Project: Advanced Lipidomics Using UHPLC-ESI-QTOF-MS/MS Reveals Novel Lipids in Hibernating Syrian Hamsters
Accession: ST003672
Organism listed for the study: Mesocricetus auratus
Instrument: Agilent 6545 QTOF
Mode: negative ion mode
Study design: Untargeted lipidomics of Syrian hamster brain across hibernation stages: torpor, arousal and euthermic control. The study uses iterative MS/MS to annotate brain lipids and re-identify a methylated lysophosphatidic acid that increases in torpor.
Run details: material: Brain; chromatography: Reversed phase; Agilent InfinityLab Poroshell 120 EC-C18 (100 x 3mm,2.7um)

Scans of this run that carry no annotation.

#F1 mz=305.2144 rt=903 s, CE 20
59.0138 (100)
60.0163 (2)
65.0040 (1)
79.9577 (9)
101.0010 (4)
141.0163 (48)
142.0141 (2)
155.1418 (2)
259.8477 (2)
261.1458 (2)
305.2132 (42)

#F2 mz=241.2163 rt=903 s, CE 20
45.0620 (6)
59.0131 (49)
60.9942 (31)
95.0516 (25)
178.0244 (6)
181.1585 (14)
194.0449 (14)
215.2453 (14)
241.2160 (100)

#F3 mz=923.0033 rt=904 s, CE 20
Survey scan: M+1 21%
59.0158 (26)
141.0155 (60)
374.3157 (26)
398.7000 (28)
430.9833 (26)
464.4917 (22)
512.0074 (27)
559.7462 (28)
591.0013 (28)
594.9901 (79)
635.0020 (24)
676.9965 (100)
698.9816 (32)
758.9981 (74)
759.2271 (35)
759.7345 (37)
761.4883 (30)
840.9837 (50)

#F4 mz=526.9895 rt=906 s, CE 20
72.9519 (13)
116.9728 (13)
130.9418 (12)
141.0179 (100)
143.9921 (12)
158.9609 (21)
265.0068 (23)
265.0267 (17)
280.9571 (31)
281.1384 (23)
305.2130 (19)
319.0130 (20)
347.0110 (45)
362.8856 (17)
363.2443 (19)
467.1092 (16)
494.3611 (19)
508.3667 (41)

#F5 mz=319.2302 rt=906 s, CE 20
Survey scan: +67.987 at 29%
41.9701 (5)
59.0157 (4)
64.0661 (5)
79.9551 (16)
83.0119 (5)
100.9996 (6)
113.0225 (18)
141.0167 (11)
185.1985 (3)
186.1929 (1)
233.1357 (4)
237.0994 (10)
285.8832 (8)
319.2311 (100)

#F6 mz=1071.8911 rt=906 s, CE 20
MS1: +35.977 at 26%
84.9705 (7)
116.9732 (5)
141.0176 (9)
157.0103 (9)
172.2142 (6)
175.2086 (8)
233.1455 (15)
433.9454 (5)
553.4663 (5)
604.6891 (5)
730.4662 (8)
831.2241 (6)
832.9783 (7)
841.8476 (5)
906.8798 (6)
984.9356 (5)
989.1620 (9)
1071.8960 (100)

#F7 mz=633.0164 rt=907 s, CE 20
61.9871 (9)
85.8922 (13)
141.0161 (100)
265.0046 (17)
286.9865 (7)
305.0003 (14)
305.0225 (34)
347.0107 (41)
347.0402 (13)
386.9369 (13)
387.0013 (8)
445.1133 (8)
454.7214 (9)
469.0033 (12)
469.0788 (10)
550.9431 (7)
551.3183 (12)
575.2173 (7)

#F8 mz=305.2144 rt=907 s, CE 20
45.9928 (2)
59.0137 (100)
61.9870 (2)
79.9565 (7)
97.0268 (3)
100.9998 (3)
141.0162 (37)
305.2140 (22)

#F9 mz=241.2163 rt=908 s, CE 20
53.0763 (33)
59.0131 (86)
72.9016 (27)
85.9599 (50)
100.9344 (65)
108.0191 (14)
132.9314 (14)
219.8633 (72)
223.1318 (38)
241.2159 (100)

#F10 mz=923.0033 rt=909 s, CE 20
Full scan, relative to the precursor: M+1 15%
61.9877 (31)
113.8593 (11)
139.1054 (11)
141.0136 (13)
143.9917 (21)
278.1572 (26)
303.1158 (19)
430.9967 (16)
594.9950 (16)
641.9559 (16)
676.9965 (100)
758.9395 (19)
758.9944 (67)
800.9630 (13)
808.8965 (14)
818.6281 (13)
826.9008 (13)
841.0043 (29)

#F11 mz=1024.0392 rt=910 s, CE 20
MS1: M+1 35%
61.9862 (39)
102.9773 (51)
116.9691 (35)
141.0167 (81)
143.9922 (25)
180.0286 (34)
329.2417 (24)
379.9316 (63)
469.9456 (100)
581.9571 (60)
600.4074 (61)
603.9611 (56)
635.9997 (23)
663.0375 (24)
693.9742 (28)
702.3388 (29)
844.4753 (27)
882.5569 (31)

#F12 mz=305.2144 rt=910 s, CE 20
59.0136 (100)
79.9554 (2)
101.0031 (2)
141.0158 (36)
218.1304 (1)
220.1417 (1)
261.1489 (2)
273.1265 (1)
305.2146 (29)

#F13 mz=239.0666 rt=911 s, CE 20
59.0157 (5)
60.0480 (5)
83.0119 (7)
98.9395 (7)
99.0434 (7)
109.0646 (4)
137.9928 (4)
181.8466 (6)
195.1363 (13)
207.0424 (20)
217.0999 (2)
223.0234 (4)
235.8650 (8)
239.0671 (100)

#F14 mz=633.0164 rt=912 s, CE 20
78.8949 (22)
106.0231 (26)
141.0151 (95)
183.0042 (75)
223.0176 (60)
291.0180 (27)
298.7819 (32)
305.0185 (100)
347.0102 (88)
364.1728 (23)
386.9434 (38)
387.0027 (57)
417.8247 (19)
479.0287 (31)
508.1371 (22)
530.4998 (21)
541.0355 (25)
599.0366 (43)

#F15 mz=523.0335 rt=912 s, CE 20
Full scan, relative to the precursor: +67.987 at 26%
42.9460 (10)
100.9997 (8)
141.0166 (100)
143.9921 (7)
155.0117 (10)
195.0633 (10)
223.0177 (19)
237.0042 (9)
269.3023 (6)
277.0256 (16)
277.1844 (24)
297.1677 (7)
303.1157 (6)
343.0355 (6)
435.7782 (8)
468.4615 (6)
481.4635 (7)
500.8787 (6)

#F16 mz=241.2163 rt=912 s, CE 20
46.9236 (13)
59.0156 (57)
62.9059 (13)
75.0483 (22)
76.9560 (94)
85.0666 (42)
87.9231 (29)
98.0220 (43)
119.0072 (5)
145.9795 (17)
155.8045 (29)
162.7996 (22)
197.1518 (65)
241.2155 (100)

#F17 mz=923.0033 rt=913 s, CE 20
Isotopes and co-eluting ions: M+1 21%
61.9887 (54)
112.9832 (32)
151.8224 (61)
304.7211 (36)
367.7336 (26)
430.9898 (52)
431.7182 (30)
448.2198 (39)
594.9943 (66)
676.9889 (99)
677.0194 (66)
726.9543 (29)
758.9963 (100)
759.0369 (53)
840.9586 (42)
841.0001 (78)
841.2660 (31)
903.4703 (30)

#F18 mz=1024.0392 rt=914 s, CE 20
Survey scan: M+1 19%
59.0158 (18)
62.9666 (19)
102.9754 (100)
111.0045 (23)
141.0176 (91)
317.6967 (28)
347.4050 (26)
357.9310 (20)
469.9413 (50)
603.9534 (40)
604.0740 (31)
637.3658 (18)
693.8552 (30)
693.9827 (24)
717.0018 (16)
736.8168 (19)
827.9818 (23)
890.0842 (21)

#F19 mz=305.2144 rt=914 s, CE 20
59.0137 (100)
79.9565 (2)
110.9771 (2)
141.0160 (20)
141.0522 (1)
149.0267 (1)
165.0511 (1)
287.8293 (1)
305.2136 (20)

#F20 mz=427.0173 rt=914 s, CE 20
59.0134 (16)
67.0199 (9)
73.0350 (6)
83.0496 (40)
99.9233 (4)
113.0413 (14)
141.0166 (100)
141.0546 (8)
263.0109 (6)
285.0615 (9)
293.2871 (11)
298.2773 (11)
303.1611 (9)
304.2666 (7)
351.2172 (4)
356.8880 (13)
360.2095 (3)
409.7167 (9)

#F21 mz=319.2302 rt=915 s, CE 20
42.9551 (2)
59.0135 (22)
61.9888 (10)
78.0812 (6)
79.9568 (27)
99.9060 (2)
101.0001 (18)
141.0178 (9)
146.9689 (2)
201.1004 (9)
222.2813 (9)
257.1754 (15)
276.7217 (3)
293.0609 (3)
302.1353 (1)
319.2298 (100)

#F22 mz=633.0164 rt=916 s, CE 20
59.0131 (20)
110.8453 (18)
112.9859 (18)
141.0155 (57)
223.0179 (97)
235.0972 (22)
264.9871 (23)
265.0067 (36)
304.9984 (78)
305.0242 (62)
345.0129 (27)
347.0099 (100)
388.9916 (19)
408.9861 (16)
410.9774 (37)
436.3354 (17)
460.6575 (16)
468.9388 (16)

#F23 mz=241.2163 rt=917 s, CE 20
59.0153 (31)
100.9333 (28)
135.1217 (11)
136.0040 (22)
150.0549 (22)
173.0152 (14)
225.1502 (18)
241.2161 (100)

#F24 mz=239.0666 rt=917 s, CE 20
59.0157 (6)
82.0333 (2)
116.0689 (26)
137.1492 (6)
163.9502 (6)
165.0912 (8)
172.0616 (6)
179.0754 (6)
189.1921 (16)
193.0718 (7)
194.0417 (12)
207.0392 (33)
216.0286 (5)
222.0608 (16)
224.0464 (9)
239.0672 (100)

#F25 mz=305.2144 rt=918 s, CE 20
59.0137 (100)
60.0159 (3)
61.9149 (1)
79.9588 (5)
83.0087 (2)
101.0030 (5)
119.9544 (2)
141.0166 (53)
162.9996 (1)
172.9518 (2)
249.0393 (2)
288.7805 (2)
305.2148 (23)

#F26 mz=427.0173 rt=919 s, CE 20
59.0139 (36)
59.0903 (5)
83.0499 (4)
113.0081 (9)
122.9671 (6)
141.0166 (100)
142.0211 (5)
155.0065 (5)
183.0061 (13)
229.1834 (7)
236.0626 (7)
302.8504 (7)
306.0644 (5)
326.1846 (16)
332.9533 (4)
369.2360 (15)
396.3929 (6)
409.0073 (8)

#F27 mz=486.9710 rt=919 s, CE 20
73.0588 (31)
99.9929 (23)
116.9715 (100)
117.0856 (16)
141.0160 (39)
143.0182 (46)
158.9586 (25)
158.9741 (31)
183.0068 (27)
187.0984 (16)
215.0772 (21)
240.9636 (15)
280.9520 (19)
281.0144 (28)
282.1591 (36)
284.1940 (15)
291.2002 (22)
322.9648 (40)

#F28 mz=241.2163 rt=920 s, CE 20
59.0145 (71)
76.9579 (14)
83.9295 (48)
101.9321 (32)
127.0740 (42)
169.0305 (20)
218.8188 (40)
241.2159 (100)

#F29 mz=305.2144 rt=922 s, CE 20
59.0138 (100)
60.0157 (1)
61.9904 (3)
63.9630 (2)
64.9705 (2)
66.9090 (1)
74.0543 (1)
79.9195 (2)
79.9587 (2)
80.9637 (3)
141.0160 (33)
141.0528 (2)
164.0167 (1)
282.2468 (1)
305.2148 (31)

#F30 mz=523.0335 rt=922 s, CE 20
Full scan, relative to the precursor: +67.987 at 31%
59.0146 (30)
61.9888 (11)
141.0168 (100)
141.0514 (12)
163.0795 (13)
179.1956 (14)
183.0061 (16)
223.0137 (26)
235.0175 (17)
277.0685 (10)
277.1789 (14)
299.1425 (25)
304.9947 (11)
305.0190 (15)
329.2734 (18)
408.9795 (11)
429.8178 (14)
463.3094 (23)

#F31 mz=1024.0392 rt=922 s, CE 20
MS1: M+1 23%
47.9793 (43)
59.0130 (45)
102.0008 (42)
102.9760 (95)
116.9727 (31)
141.0180 (31)
143.9918 (51)
223.0163 (33)
245.9184 (61)
379.9333 (73)
469.9419 (100)
528.8121 (45)
557.3227 (32)
565.9539 (37)
581.9622 (38)
603.9586 (92)
693.9722 (44)
854.0404 (37)

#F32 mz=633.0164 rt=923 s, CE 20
59.0105 (28)
100.9325 (16)
101.0012 (16)
141.0167 (54)
223.0177 (20)
265.0092 (37)
298.9559 (17)
303.6859 (17)
304.9996 (100)
305.0266 (47)
306.9947 (29)
336.1822 (17)
347.0107 (62)
356.9956 (15)
387.0051 (20)
387.0203 (44)
397.2096 (20)
469.0037 (15)

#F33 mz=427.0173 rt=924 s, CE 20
59.0134 (29)
99.0050 (7)
110.9745 (10)
126.9816 (8)
141.0176 (100)
181.0059 (13)
183.0060 (15)
187.1352 (14)
222.9606 (12)
229.1781 (13)
234.9374 (9)
256.2358 (8)
282.2492 (10)
287.0012 (21)
329.3425 (6)
334.8201 (8)
353.2065 (11)
367.3151 (16)

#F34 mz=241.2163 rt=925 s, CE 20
59.0155 (97)
71.0491 (34)
76.9559 (79)
85.0634 (38)
116.9728 (100)
125.9753 (17)
138.0296 (23)
155.0681 (26)
188.0467 (27)
218.9163 (35)
241.2166 (77)

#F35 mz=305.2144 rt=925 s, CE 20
42.9964 (1)
59.0137 (100)
60.0184 (2)
79.9569 (3)
100.9996 (2)
141.0157 (34)
269.0300 (2)
305.2144 (26)

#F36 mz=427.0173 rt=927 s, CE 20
59.0131 (13)
83.0487 (19)
83.9479 (3)
99.0050 (3)
113.0229 (8)
119.8923 (4)
138.8741 (5)
141.0161 (100)
164.8727 (4)
182.9988 (5)
188.9199 (5)
219.0177 (7)
266.2275 (6)
289.3431 (5)
344.9142 (4)
352.8871 (4)
401.2501 (5)
415.0537 (7)

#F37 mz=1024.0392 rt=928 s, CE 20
102.9751 (100)
116.9722 (15)
141.0168 (17)
151.0143 (13)
197.9603 (13)
209.8398 (16)
231.1603 (15)
305.0188 (23)
341.9344 (12)
379.9341 (30)
469.9394 (39)
603.9604 (77)
693.9752 (32)
789.9511 (13)
827.9814 (22)
839.3575 (14)
880.9681 (15)
927.5275 (18)

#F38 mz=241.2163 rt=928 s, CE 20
59.0132 (84)
116.9691 (10)
119.9243 (36)
143.1053 (6)
163.8345 (18)
207.2605 (8)
241.2161 (100)

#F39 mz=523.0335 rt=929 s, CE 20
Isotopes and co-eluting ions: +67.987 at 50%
59.0133 (99)
112.9824 (25)
141.0149 (100)
183.0021 (23)
223.0178 (30)
237.0033 (24)
241.2158 (22)
266.1761 (22)
273.9087 (25)
274.9962 (22)
277.0230 (56)
277.0632 (42)
304.9991 (32)
319.0170 (27)
433.3669 (19)
450.5192 (18)
451.8177 (22)
465.2694 (22)

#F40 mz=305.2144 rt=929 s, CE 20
41.9972 (2)
59.0137 (100)
71.0149 (3)
79.9570 (14)
80.9636 (4)
89.9487 (1)
141.0162 (48)
141.0540 (1)
142.0224 (2)
170.9569 (2)
181.0089 (2)
286.9834 (2)
305.2135 (30)

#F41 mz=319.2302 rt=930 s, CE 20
59.0140 (33)
79.9571 (77)
101.0016 (39)
137.1016 (3)
141.0161 (23)
151.9651 (3)
220.7608 (3)
231.1758 (10)
243.0384 (5)
274.3280 (12)
275.1687 (3)
276.1787 (8)
319.2310 (100)

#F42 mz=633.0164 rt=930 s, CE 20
61.9886 (27)
141.0175 (100)
163.8569 (16)
217.0201 (18)
223.0157 (29)
265.0109 (20)
292.2350 (23)
305.0027 (54)
305.2192 (14)
347.0109 (82)
355.0118 (14)
387.0048 (24)
388.0130 (22)
388.7441 (31)
423.1410 (12)
437.1191 (18)
550.9586 (13)
589.0011 (16)

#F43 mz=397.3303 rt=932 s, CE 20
59.0137 (27)
61.9887 (32)
69.0337 (29)
83.0502 (100)
99.0083 (12)
127.0385 (16)
130.0524 (14)
187.1317 (42)
195.9331 (12)
227.1993 (19)
233.7722 (13)
245.9048 (11)
255.2334 (14)
271.9560 (10)
272.8971 (13)
325.0428 (15)
329.3485 (18)
337.2117 (19)

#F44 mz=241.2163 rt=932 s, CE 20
45.9688 (14)
59.0131 (53)
76.9608 (27)
80.9635 (20)
119.9568 (9)
125.1149 (20)
169.1069 (18)
170.8739 (9)
183.0035 (17)
210.0865 (14)
215.9356 (9)
224.1333 (30)
241.2155 (100)

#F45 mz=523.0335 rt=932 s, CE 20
71.9801 (8)
101.0033 (14)
111.0440 (12)
112.9858 (5)
141.0171 (100)
195.0294 (8)
223.0185 (10)
237.0092 (7)
239.0942 (7)
269.1731 (15)
277.0279 (22)
277.1844 (21)
292.9686 (11)
332.9334 (8)
352.3084 (11)
390.9525 (8)
451.4479 (6)
491.4203 (9)

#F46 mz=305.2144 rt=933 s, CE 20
59.0135 (100)
60.0184 (2)
64.9708 (2)
71.9336 (2)
79.9567 (3)
83.0113 (2)
100.9996 (1)
118.0652 (1)
141.0161 (37)
142.0223 (2)
230.8117 (1)
230.9120 (2)
305.2141 (37)

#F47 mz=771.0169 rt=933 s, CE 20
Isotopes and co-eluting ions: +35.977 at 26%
61.9905 (40)
331.8770 (35)
381.3438 (32)
443.0063 (100)
466.2157 (25)
474.9567 (21)
480.9846 (20)
484.9940 (26)
512.8550 (24)
524.9758 (26)
525.0086 (43)
553.0071 (74)
566.9960 (21)
607.0091 (24)
657.5455 (28)
678.7084 (22)
690.0064 (19)
741.3039 (23)

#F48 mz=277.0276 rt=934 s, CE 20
59.0138 (46)
64.9650 (5)
79.9573 (100)
80.9635 (9)
83.0095 (4)
87.9502 (7)
101.0028 (7)
107.0814 (5)
112.9862 (3)
138.0747 (2)
141.0056 (13)
188.1946 (6)
219.1526 (5)
221.1225 (2)
235.0281 (3)

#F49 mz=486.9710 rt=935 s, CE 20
59.0146 (16)
61.9172 (9)
101.0007 (9)
116.9719 (100)
140.0664 (10)
141.0176 (35)
157.0825 (8)
158.9739 (29)
198.9759 (23)
200.9416 (10)
209.0689 (18)
240.9633 (52)
241.0000 (12)
241.0644 (12)
322.9401 (14)
322.9650 (7)
409.3450 (16)
444.8349 (9)

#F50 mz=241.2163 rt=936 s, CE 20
59.0164 (89)
83.8944 (44)
106.0411 (30)
121.9826 (69)
137.1086 (87)
138.0054 (100)
155.0724 (16)
222.1935 (32)

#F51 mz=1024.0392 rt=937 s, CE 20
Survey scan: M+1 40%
102.9756 (100)
143.9864 (18)
158.0860 (35)
193.8188 (22)
337.1194 (16)
354.0034 (30)
379.9294 (26)
436.4898 (20)
469.9432 (34)
471.9970 (18)
581.9545 (16)
603.9610 (50)
616.6077 (23)
693.9730 (28)
723.2027 (19)
778.9487 (17)
942.0297 (19)
1016.5831 (21)

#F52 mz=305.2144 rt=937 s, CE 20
57.9766 (2)
59.0139 (100)
79.9567 (5)
83.0119 (3)
100.9829 (1)
100.9999 (4)
141.0163 (45)
142.0186 (4)
142.1102 (3)
220.8487 (1)
232.1813 (2)
239.2341 (3)
248.0914 (2)
260.1261 (1)
305.2150 (36)

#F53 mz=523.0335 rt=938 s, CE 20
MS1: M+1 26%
59.0146 (64)
61.9870 (18)
72.0789 (32)
132.1094 (14)
141.0165 (100)
189.0344 (27)
195.0246 (13)
205.1561 (17)
233.0025 (12)
257.2326 (13)
277.0287 (24)
284.2653 (19)
292.9240 (11)
305.0414 (15)
347.2108 (10)
359.0100 (14)
387.2158 (13)
491.4363 (12)

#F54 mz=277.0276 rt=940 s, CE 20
43.0166 (7)
59.0140 (69)
63.0714 (19)
71.9755 (4)
74.9326 (4)
79.9572 (100)
104.0643 (7)
112.9857 (7)
113.0228 (6)
120.0185 (4)
132.9535 (4)
154.0750 (12)
201.9223 (3)
211.0135 (1)
247.2493 (3)
266.9191 (9)

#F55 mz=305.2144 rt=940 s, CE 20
59.0138 (100)
60.0184 (1)
79.9574 (5)
94.1155 (2)
96.9584 (1)
107.9388 (1)
119.9759 (2)
141.0163 (34)
142.9557 (1)
175.1752 (1)
249.0506 (2)
279.2247 (1)
305.2134 (15)

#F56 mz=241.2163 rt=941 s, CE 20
56.9886 (5)
59.0131 (11)
85.0295 (10)
94.9670 (12)
107.0128 (14)
159.0829 (2)
183.8768 (12)
191.2338 (11)
196.1389 (12)
210.9892 (13)
233.1353 (5)
241.2171 (100)

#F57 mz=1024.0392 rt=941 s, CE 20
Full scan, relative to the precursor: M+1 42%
53.0608 (25)
102.9754 (100)
116.9691 (19)
143.9910 (24)
144.9955 (23)
155.9849 (18)
255.2303 (17)
311.1548 (16)
317.1922 (21)
379.9314 (23)
469.9448 (88)
477.8871 (19)
581.9547 (18)
582.1224 (17)
603.9587 (43)
693.9752 (36)
827.9913 (18)
880.3189 (19)

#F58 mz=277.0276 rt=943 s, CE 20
59.0138 (100)
79.9568 (43)
83.0109 (12)
85.0308 (5)
101.0016 (8)
121.0288 (5)
181.8124 (6)
189.0508 (8)
205.1596 (8)
215.2708 (7)
233.1520 (27)
264.7213 (13)

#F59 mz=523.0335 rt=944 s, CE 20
59.0157 (9)
68.9950 (21)
111.0733 (12)
141.0160 (100)
143.9883 (14)
183.0047 (18)
195.0255 (21)
223.0197 (10)
237.0088 (12)
277.0283 (19)
277.0607 (11)
305.0000 (14)
319.0191 (12)
337.1512 (8)
359.1813 (10)
385.2157 (9)
463.3268 (10)
487.5688 (18)

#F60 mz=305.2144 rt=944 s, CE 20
59.0138 (100)
59.0825 (1)
79.9412 (2)
79.9568 (10)
80.9636 (1)
92.0582 (1)
100.9998 (2)
141.0169 (36)
142.0203 (1)
217.1614 (1)
248.8912 (1)
296.1087 (1)
305.2138 (31)

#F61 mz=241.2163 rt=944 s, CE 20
59.0137 (54)
76.9570 (45)
100.9332 (39)
139.9058 (21)
144.0004 (20)
158.8016 (30)
169.1598 (55)
179.1389 (46)
179.7953 (50)
195.0683 (37)
195.1072 (23)
209.0503 (68)
225.1495 (39)
228.8468 (14)
235.9854 (16)
241.2132 (100)

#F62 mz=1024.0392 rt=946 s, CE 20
102.9759 (100)
103.0378 (28)
143.9916 (35)
320.9026 (16)
341.9345 (24)
410.8858 (16)
469.9458 (60)
477.7740 (17)
493.7422 (24)
531.9979 (16)
553.0004 (18)
578.5059 (25)
581.9540 (30)
603.9547 (37)
693.9693 (66)
728.2207 (27)
827.9818 (31)
918.0272 (18)

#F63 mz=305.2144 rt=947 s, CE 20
59.0137 (100)
60.0184 (2)
63.9632 (3)
79.9580 (7)
120.9599 (2)
141.0169 (35)
183.0064 (1)
217.8531 (1)
257.0932 (2)
267.8443 (1)
273.9826 (2)
305.2134 (30)

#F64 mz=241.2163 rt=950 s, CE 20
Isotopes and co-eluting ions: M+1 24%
41.9977 (53)
44.0138 (30)
57.9766 (31)
59.0133 (100)
96.0707 (9)
100.9332 (36)
116.9721 (76)
148.8570 (14)
166.1063 (24)
179.1412 (12)
197.1658 (13)
212.8152 (10)
215.1183 (30)
233.2411 (16)
241.2157 (98)

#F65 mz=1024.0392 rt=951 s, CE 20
61.9861 (11)
85.8955 (15)
102.9764 (100)
103.0141 (23)
106.9806 (16)
274.0978 (15)
274.8127 (12)
385.4138 (9)
469.9442 (15)
485.3230 (11)
581.9555 (37)
603.9591 (53)
603.9968 (17)
753.3301 (13)
789.9920 (16)
824.9057 (12)
911.9617 (15)
943.5329 (9)

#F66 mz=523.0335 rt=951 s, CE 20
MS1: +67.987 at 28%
97.9153 (5)
112.9859 (11)
113.0236 (19)
141.0168 (100)
183.0033 (12)
194.9864 (7)
195.0290 (8)
223.0221 (14)
232.8593 (5)
277.0247 (18)
277.9817 (6)
289.0237 (3)
304.9979 (12)
317.2036 (9)
319.0132 (9)
319.2301 (5)
440.3752 (5)
520.2014 (6)

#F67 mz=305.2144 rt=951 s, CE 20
59.0137 (100)
79.9566 (8)
97.0268 (2)
100.9996 (1)
101.9342 (1)
141.0163 (30)
142.0184 (3)
262.1550 (1)
305.2145 (25)

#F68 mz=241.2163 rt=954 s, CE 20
77.0138 (18)
78.9596 (62)
80.0260 (47)
100.9345 (82)
181.1632 (11)
189.9284 (19)
191.0363 (10)
202.9953 (13)
212.0404 (23)
241.2153 (100)

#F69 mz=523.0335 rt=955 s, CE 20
59.0157 (15)
141.0156 (100)
142.0196 (8)
147.8539 (21)
223.0229 (9)
230.1000 (18)
263.0110 (10)
265.0034 (9)
277.0269 (36)
277.1818 (31)
304.3701 (12)
319.0162 (31)
320.0565 (10)
359.1881 (20)
377.3250 (8)
387.0735 (13)
441.2323 (14)
452.3015 (8)

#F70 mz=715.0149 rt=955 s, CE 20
61.9890 (29)
141.0151 (48)
183.0060 (31)
257.0263 (22)
265.0041 (28)
265.2361 (29)
306.9944 (29)
347.0095 (30)
347.0427 (21)
387.0059 (64)
387.0263 (100)
387.2209 (22)
420.1652 (22)
430.9825 (27)
468.9577 (28)
469.0038 (33)
536.1095 (30)
666.6481 (24)

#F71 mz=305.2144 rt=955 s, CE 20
59.0136 (100)
79.9562 (5)
101.0015 (2)
141.0161 (44)
289.0238 (1)
305.2140 (26)

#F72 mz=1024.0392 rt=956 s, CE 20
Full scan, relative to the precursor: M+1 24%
102.9756 (100)
112.9824 (27)
151.0194 (36)
267.2944 (18)
294.1685 (18)
357.9260 (30)
379.9300 (46)
425.4641 (14)
469.9450 (67)
497.1263 (17)
603.9596 (53)
663.1267 (16)
777.9257 (21)
789.9858 (31)
809.8038 (20)
844.9325 (18)
859.4214 (16)
919.9129 (13)

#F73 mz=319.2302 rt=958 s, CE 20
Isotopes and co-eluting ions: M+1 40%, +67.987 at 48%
59.0137 (31)
79.9567 (6)
83.0120 (6)
100.9996 (6)
113.0228 (6)
141.0186 (7)
160.0392 (18)
160.1063 (1)
172.0391 (3)
198.0597 (6)
212.0859 (2)
236.9283 (3)
265.1517 (2)
276.3173 (3)
319.2302 (100)

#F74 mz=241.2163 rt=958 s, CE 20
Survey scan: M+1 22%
59.0131 (83)
100.9365 (37)
119.8846 (32)
139.1150 (17)
200.1967 (17)
220.2293 (36)
241.2159 (100)
